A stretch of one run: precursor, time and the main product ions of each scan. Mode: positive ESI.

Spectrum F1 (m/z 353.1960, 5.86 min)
strong (>30%): 353.1914
medium (5-30%): 351.2085 338.6837 331.2973 329.2921 328.0052 306.2438 293.1732 293.1356 291.1979 267.1622 265.1201 264.2694 263.2000 170.2129 151.1491 139.1489 131.0001 117.0747 116.0927 103.0708
weak (<5%): 335.2828 175.1535

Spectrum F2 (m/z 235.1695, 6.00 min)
strong (>30%): 235.1708
medium (5-30%): 179.1061
weak (<5%): 210.9569 210.8549 201.1647 196.8759 194.9412 193.9527 191.0271 180.0936 180.0553 172.9119 167.9406 152.0979 135.1027 125.0281 119.0480 91.0551

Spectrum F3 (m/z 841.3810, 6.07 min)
strong (>30%): 841.3904
medium (5-30%): 839.5029 839.4109 838.5490 838.4551 781.3680 776.3503 723.3663 715.4783 601.3069 554.1528 537.4462 503.2845 502.3063 502.2685 496.6653 459.2492 441.2293 339.2316 296.0919 280.2047 279.2115 189.1202 165.0874 134.1020 123.0990 119.0816 89.0604

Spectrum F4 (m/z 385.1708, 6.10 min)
strong (>30%): 383.2757 383.2377 371.8850 370.2869 369.1775 344.2564 343.8687 342.6549 325.0748 307.1804 273.1792 255.2073 235.1358 198.1860 183.9139 149.0981 133.0670 131.0001 107.0307

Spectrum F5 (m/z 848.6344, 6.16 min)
strong (>30%): 848.6358 509.2477 175.1381
medium (5-30%): 845.5551 840.5887 833.6280 748.8262 743.0458 653.7084 603.4096 585.1837 530.3342 503.3696 503.3033 494.2558 432.8553 407.1657 362.3276 356.1669 341.2475 291.2072 289.0799 273.2061 233.1774 221.1445 194.1117 123.0074 116.0809

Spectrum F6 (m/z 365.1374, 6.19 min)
strong (>30%): 365.1347
medium (5-30%): 339.0866 252.1263 172.1404 161.0848 136.9312 135.0809 101.0971
weak (<5%): 241.2118

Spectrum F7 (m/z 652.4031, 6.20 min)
strong (>30%): 652.3985 646.7390 643.7654 470.9359 305.8870 291.2333 280.1752 254.1430 232.1279 221.1358 199.1248 177.1137 166.0885 133.0869 85.1020
medium (5-30%): 650.7457 649.4525 645.7499 575.3614 539.2840 421.2695 405.7080 387.1596 276.1564 131.0651 89.0611 89.0469 80.0550

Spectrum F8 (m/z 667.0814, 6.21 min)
strong (>30%): 667.0737 665.4360 661.4080 660.7617 610.3322 407.2046 331.2406 309.1753 291.2340 247.2051 243.1586 239.1500 221.1430 188.1043 177.1090 168.1044 166.0919 163.1077 155.0928 133.0851 121.0619 89.0577 85.1020
medium (5-30%): 660.0630 539.3107 391.7558 375.1996 102.0662

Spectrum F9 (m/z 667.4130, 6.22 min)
strong (>30%): 667.4127 665.7699 665.4328 451.2315 199.1282 177.1132 175.0962 133.0857 121.0641 89.0601 85.0995
medium (5-30%): 661.7139 661.3945 660.0840 659.7390 652.9698 625.8620 407.1976 355.2296 314.8868 252.9392 252.1717 247.2075 235.1388 232.1313 221.1369 210.1165 113.0670

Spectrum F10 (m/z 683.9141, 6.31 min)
strong (>30%): 683.9122 681.9360 681.4314 680.9319
medium (5-30%): 680.8703 673.4230 672.9181 672.4276 407.2025 291.2303 276.1541 265.1653 247.2069 221.1401 177.1114 133.0856 121.0645 89.0606
weak (<5%): 680.3697 452.2354 451.2353 333.2198 248.2058 243.1601 227.2053 211.1309 165.0932 144.0757

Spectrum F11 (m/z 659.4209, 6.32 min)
strong (>30%): 659.4237 656.9489 656.4469 650.4068 221.1369 133.0867 121.0665 89.0598
medium (5-30%): 657.4500 657.3615 650.8990 647.9363 587.3412 495.2567 407.2117 375.2017 333.2168 292.2299 289.1940 265.1737 247.2066 227.2007 199.1247 191.1063 177.1133 165.0924 102.0679 87.0418

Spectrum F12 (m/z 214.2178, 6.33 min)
strong (>30%): 214.2171
medium (5-30%): 170.9120
weak (<5%): 99.0574

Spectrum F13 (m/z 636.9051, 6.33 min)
strong (>30%): 636.9019 133.0859 89.0584
medium (5-30%): 634.9431 628.8893 628.4000 628.3621 626.4062 625.9119 606.8848 579.3146 397.2472 355.2296 318.2543 291.2296 248.2089 247.2027 221.1352 217.1099 209.1185 177.1138 165.0889 147.0813 134.0859 124.0810 121.0642 87.0452 85.1026

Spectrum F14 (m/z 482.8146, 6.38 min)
strong (>30%): 481.3060 481.2709 480.2908 474.8184 463.2614 451.2729 437.2173 411.2261 407.2192 363.1750 358.2010 355.7226 341.3191 339.2943 328.1816 325.1121 306.1725 291.2318 247.2098 227.1967 210.1254 189.8387 177.1081 166.0933 144.0806 133.0844 89.0600 85.1023

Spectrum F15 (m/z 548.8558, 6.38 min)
strong (>30%): 548.8525 540.8417 540.3420 493.2702 471.2889 433.2617 134.0854 133.0855 121.0673 89.0621
medium (5-30%): 538.8885 509.8181 491.2951 442.3285 426.2352 371.2552 317.2558 311.1811 285.1546 267.1823 252.1736 218.1163 217.1927 190.0432 165.0956 148.1156 147.0816 102.0676

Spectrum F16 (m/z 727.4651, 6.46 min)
strong (>30%): 727.4612 725.3710
medium (5-30%): 665.3444
weak (<5%): 725.9515 725.4573 724.3835 723.5240 666.3554 664.3891 605.3233 557.2700 485.2903 425.2713 362.1921 287.1399 199.1504 197.1460 177.1333 177.1164 171.1199 86.1017

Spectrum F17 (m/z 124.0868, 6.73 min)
strong (>30%): 124.0866
medium (5-30%): 84.0455

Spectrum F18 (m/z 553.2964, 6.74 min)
strong (>30%): 553.2960
medium (5-30%): 551.3238 495.2903 493.3178 493.2837 491.0867 431.2854 403.2229 393.2209 371.2597 371.2235 368.0332 342.1436 296.1544 292.2368 273.2537 244.1819 242.0705 231.2045 230.0418 177.1144 147.1210 141.1257 136.0778 134.0923 119.0834 109.1002 93.0628

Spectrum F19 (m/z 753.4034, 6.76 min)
strong (>30%): 753.4031 751.4317
medium (5-30%): 751.5849 751.5168 751.3721 749.4337 749.4080 744.4516 734.0771 718.2831 694.3683 693.3870 691.4052 689.5115 680.1294 674.2645 630.5168 513.3123 451.3242 402.2610 394.2765 319.2331 175.1386 159.0902 157.1235 144.0768 115.0553 99.0776

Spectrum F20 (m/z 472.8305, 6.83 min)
strong (>30%): 464.3104 373.2137 251.0449 210.1185 177.1099 89.0602
medium (5-30%): 464.8316 455.3197 398.4915 384.3773 373.7220 363.1676 307.1097 276.1593 272.2740 254.1353 243.1502 184.2180 183.2089 177.1699 173.0793 166.0874 155.0963 139.0488 133.0793 124.0869 85.0303 81.0735

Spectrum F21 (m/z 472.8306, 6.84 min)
strong (>30%): 464.8198 464.3143 461.8381 419.2329 373.7154 373.2155 251.0493 232.1324 221.1407 210.1141 177.1127 144.0734 133.0877 89.0593
medium (5-30%): 385.1601 362.2390 334.1895 321.2444 293.2479 289.1688 276.1544 254.1420 233.2246 188.1001 155.1020 149.1225 134.0899 97.1027

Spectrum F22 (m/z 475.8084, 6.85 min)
strong (>30%): 475.8062 166.0912
medium (5-30%): 465.8423 464.9202 464.8325 443.3010 392.2015 373.7136 363.1738 329.0623 308.1164 307.1111 271.2636 268.2186 252.0235 241.1479 232.1352 210.1187 179.0546 177.1104 155.1006 141.1606 133.0898 130.0845 124.0856 99.1133 89.0632 81.0737

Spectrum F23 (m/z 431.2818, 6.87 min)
strong (>30%): 431.2804
medium (5-30%): 429.4427 429.2822 371.1683 291.1864 210.1136 155.0937 133.0874 124.0802 89.0617 80.0537
weak (<5%): 420.2863 420.2395 416.2524 329.6865 329.1589 249.1253 232.1299 221.1329 199.1250 177.1100 171.0635 171.0132 163.1059 134.0873 102.0691 89.0476 87.0445

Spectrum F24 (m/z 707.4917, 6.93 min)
strong (>30%): 707.4917
weak (<5%): 705.5893 705.4421 704.5477 703.5684 703.5228 687.5198 185.0737 184.0748 89.0585

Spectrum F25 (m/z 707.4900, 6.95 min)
strong (>30%): 707.4920
medium (5-30%): 184.0732
weak (<5%): 705.5814 705.4417 704.9191 704.5737 704.5328 704.4516 704.3536 703.5340 690.4971 649.4108 587.3466 564.4996 563.4902 544.3179 527.3676 516.2880 489.3716 427.5199 389.3353 274.1920 245.0450 209.1127 139.1134 93.0736 89.0624 86.0939

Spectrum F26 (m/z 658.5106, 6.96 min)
strong (>30%): 658.5145
medium (5-30%): 656.4307 641.4933 459.2798 357.2824 327.7542 134.0907 133.0885 89.0590
weak (<5%): 655.3982 643.4819 642.4846 640.5480 629.3704 621.6469 614.7709 613.4410 479.7931 271.2714 265.1259 229.1977 183.2086 166.9189 159.0665 155.1029 99.1177 90.0650 85.1033

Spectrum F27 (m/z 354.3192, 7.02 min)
strong (>30%): 354.3186 331.3008
medium (5-30%): 349.3163 335.2855 333.3076 332.3048 317.2125 313.2912 266.0743 231.1478 229.1407 222.9663 166.0986 163.1166 157.0928 132.0914 131.0930 114.0795 113.0794 112.1223 112.0674 103.0586 100.0626 97.0458 95.0164 85.1016 85.0447 78.0049

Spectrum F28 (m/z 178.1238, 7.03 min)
strong (>30%): 178.1201
medium (5-30%): 119.0486 96.0475

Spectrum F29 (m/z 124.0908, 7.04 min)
strong (>30%): 124.0870
weak (<5%): 115.9656 83.0544

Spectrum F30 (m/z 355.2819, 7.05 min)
strong (>30%): 355.2848 331.3003
medium (5-30%): 332.2996 313.2876 147.0794 129.0712 77.0061
weak (<5%): 353.1945 353.1667 346.2858 334.3904 333.3138 321.0917 314.2965 252.2773 231.2147 231.1304 175.1386 155.0277 132.0885 131.0888 117.0753 112.0650 99.0635 97.0990 95.0849 93.0332 75.0279

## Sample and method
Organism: Homo sapiens
Acquired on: maXis
Study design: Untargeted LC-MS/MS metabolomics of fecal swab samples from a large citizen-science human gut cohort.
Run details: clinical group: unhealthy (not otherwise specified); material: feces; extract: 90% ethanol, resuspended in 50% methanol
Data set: AmericanGut3K dataset
